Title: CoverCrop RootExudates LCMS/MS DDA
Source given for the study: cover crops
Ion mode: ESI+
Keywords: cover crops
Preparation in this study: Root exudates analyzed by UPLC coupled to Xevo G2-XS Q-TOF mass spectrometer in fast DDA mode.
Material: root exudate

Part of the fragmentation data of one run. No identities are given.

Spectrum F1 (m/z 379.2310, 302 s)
|mass|Relative|
|---:|---:|
|112.115|100|
|114.089|17|
|149.023|45|
|215.102|20|
|297.180|68|
|297.195|15|
|298.119|21|
|298.145|30|
|298.158|17|
|362.267|39|

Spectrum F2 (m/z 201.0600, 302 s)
|mass|Relative|
|---:|---:|
|115.055|48|
|127.058|36|
|129.069|27|
|130.077|25|
|144.058|25|
|155.088|36|
|157.064|33|
|158.074|100|
|160.053|66|
|165.070|33|

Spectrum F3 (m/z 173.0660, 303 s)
|mass|Relative|
|---:|---:|
|105.070|11|
|115.054|38|
|127.053|19|
|128.060|25|
|129.070|45|
|130.072|14|
|130.079|33|
|157.065|61|
|158.072|100|
|158.084|17|

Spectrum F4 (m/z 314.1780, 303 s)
|mass|Relative|
|---:|---:|
|112.113|62|
|114.091|59|
|184.178|51|
|214.124|61|
|215.091|100|
|215.104|47|
|229.102|49|
|232.135|81|
|233.127|69|
|233.166|56|

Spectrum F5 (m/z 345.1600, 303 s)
|mass|Relative|
|---:|---:|
|115.074|7|
|146.060|11|
|164.072|95|
|165.074|6|
|215.122|6|
|215.129|11|
|246.150|100|
|247.152|9|
|264.159|6|
|287.147|28|

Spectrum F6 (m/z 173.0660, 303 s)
|mass|Relative|
|---:|---:|
|91.055|13|
|115.055|46|
|127.055|26|
|128.063|25|
|129.069|41|
|129.076|17|
|130.073|17|
|144.058|16|
|157.065|68|
|158.072|100|

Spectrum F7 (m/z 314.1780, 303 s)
|mass|Relative|
|---:|---:|
|112.115|73|
|114.090|82|
|184.171|55|
|215.085|97|
|215.097|77|
|232.133|100|
|233.132|45|
|233.159|64|
|233.170|45|
|296.205|46|

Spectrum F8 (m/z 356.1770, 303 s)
|mass|Relative|
|---:|---:|
|112.114|100|
|114.094|56|
|149.024|16|
|166.128|39|
|212.157|18|
|256.136|15|
|274.147|52|
|275.144|25|
|275.176|20|
|275.189|16|

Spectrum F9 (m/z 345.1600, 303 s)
|mass|Relative|
|---:|---:|
|164.072|90|
|215.126|13|
|229.104|5|
|245.135|5|
|246.149|100|
|247.145|6|
|247.158|9|
|263.144|6|
|287.147|31|
|328.223|6|

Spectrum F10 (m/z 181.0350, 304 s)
|mass|Relative|
|---:|---:|
|127.058|3|
|151.055|11|
|152.062|100|
|153.069|37|

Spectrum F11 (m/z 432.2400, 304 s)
|mass|Relative|
|---:|---:|
|112.112|39|
|114.092|43|
|303.182|29|
|311.700|31|
|350.159|31|
|350.189|45|
|350.200|100|
|359.727|53|
|391.197|63|
|414.267|31|

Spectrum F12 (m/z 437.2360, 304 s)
|mass|Relative|
|---:|---:|
|100.113|35|
|112.110|61|
|112.119|100|
|124.123|27|
|207.065|30|
|303.184|23|
|338.186|33|
|349.199|23|
|419.241|25|
|420.314|30|

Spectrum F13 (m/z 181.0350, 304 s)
|mass|Relative|
|---:|---:|
|127.056|3|
|151.055|10|
|152.062|100|
|153.069|38|
|154.072|3|

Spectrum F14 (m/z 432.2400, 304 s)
|mass|Relative|
|---:|---:|
|112.114|74|
|303.185|51|
|332.187|36|
|350.186|36|
|350.202|86|
|361.192|66|
|375.196|42|
|414.258|42|
|415.295|35|
|432.235|100|

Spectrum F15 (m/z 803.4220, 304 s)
|mass|Relative|
|---:|---:|
|112.107|1|
|414.268|1|
|466.099|2|
|599.277|2|
|659.912|2|
|693.373|1|
|775.334|2|
|781.883|1|
|794.848|1|
|803.427|100|

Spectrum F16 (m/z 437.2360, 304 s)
|mass|Relative|
|---:|---:|
|112.111|100|
|112.121|32|
|207.067|25|
|216.122|21|
|287.104|22|
|378.279|21|
|419.226|24|
|419.265|21|
|420.280|21|
|420.305|21|

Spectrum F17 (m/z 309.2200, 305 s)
|mass|Relative|
|---:|---:|
|83.088|6|
|95.088|5|
|99.044|10|
|100.114|26|
|112.113|100|
|198.156|9|
|210.153|8|
|228.101|10|
|228.139|22|
|251.125|13|

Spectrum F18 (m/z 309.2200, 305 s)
|mass|Relative|
|---:|---:|
|83.086|13|
|100.113|24|
|112.110|100|
|112.117|58|
|210.147|18|
|213.114|11|
|227.095|15|
|228.103|16|
|228.142|48|
|251.123|13|

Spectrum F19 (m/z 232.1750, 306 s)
|mass|Relative|
|---:|---:|
|91.056|5|
|94.067|17|
|107.082|6|
|108.080|6|
|108.087|5|
|131.083|4|
|133.101|8|
|150.128|100|
|151.121|7|
|151.131|7|

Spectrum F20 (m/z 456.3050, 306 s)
|mass|Relative|
|---:|---:|
|112.113|100|
|113.117|8|
|142.124|6|
|254.215|6|
|347.721|4|
|438.323|12|
|439.324|3|

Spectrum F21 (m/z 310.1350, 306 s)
|mass|Relative|
|---:|---:|
|112.113|100|
|113.116|13|
|123.082|83|
|133.103|8|
|147.040|10|
|181.122|11|
|210.149|6|
|228.143|11|
|229.136|9|
|292.235|7|

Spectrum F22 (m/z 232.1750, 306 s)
|mass|Relative|
|---:|---:|
|91.055|8|
|94.066|21|
|105.072|11|
|108.081|8|
|122.099|8|
|134.099|10|
|135.103|12|
|150.128|100|
|151.124|10|
|151.134|9|

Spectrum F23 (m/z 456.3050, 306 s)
|mass|Relative|
|---:|---:|
|83.087|5|
|112.112|100|
|113.115|4|
|114.099|4|
|242.214|9|
|254.210|3|
|438.236|4|
|438.313|5|
|438.328|9|
|456.301|6|

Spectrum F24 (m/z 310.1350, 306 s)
|mass|Relative|
|---:|---:|
|112.112|100|
|113.119|3|
|123.081|100|
|124.085|8|
|147.043|7|
|181.121|8|
|228.102|6|
|228.141|7|
|292.226|7|

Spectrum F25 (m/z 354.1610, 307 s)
|mass|Relative|
|---:|---:|
|112.111|88|
|112.120|20|
|114.091|59|
|123.082|21|
|272.126|22|
|272.180|32|
|278.136|34|
|296.135|32|
|296.152|80|
|319.237|100|

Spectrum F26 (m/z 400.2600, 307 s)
|mass|Relative|
|---:|---:|
|89.061|60|
|103.077|73|
|112.112|97|
|114.092|100|
|147.103|54|
|149.023|41|
|214.143|39|
|252.203|36|
|318.165|45|
|400.258|67|

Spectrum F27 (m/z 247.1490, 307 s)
|mass|Relative|
|---:|---:|
|96.081|15|
|123.093|37|
|147.093|34|
|148.076|4|
|148.097|3|
|165.104|100|
|166.106|6|

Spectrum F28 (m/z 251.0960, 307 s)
|mass|Relative|
|---:|---:|
|107.084|11|
|111.081|8|
|126.064|12|
|131.085|7|
|134.102|11|
|135.080|7|
|149.106|13|
|154.078|10|
|170.098|100|
|208.085|7|

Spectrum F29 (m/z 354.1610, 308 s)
|mass|Relative|
|---:|---:|
|83.087|27|
|100.115|28|
|112.110|50|
|112.117|76|
|114.090|37|
|123.080|91|
|123.089|38|
|156.101|37|
|272.124|37|
|296.150|100|

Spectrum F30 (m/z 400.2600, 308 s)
|mass|Relative|
|---:|---:|
|86.096|37|
|89.057|33|
|103.075|32|
|112.112|100|
|114.092|78|
|149.025|46|
|214.146|24|
|318.180|44|
|319.213|36|
|382.235|33|
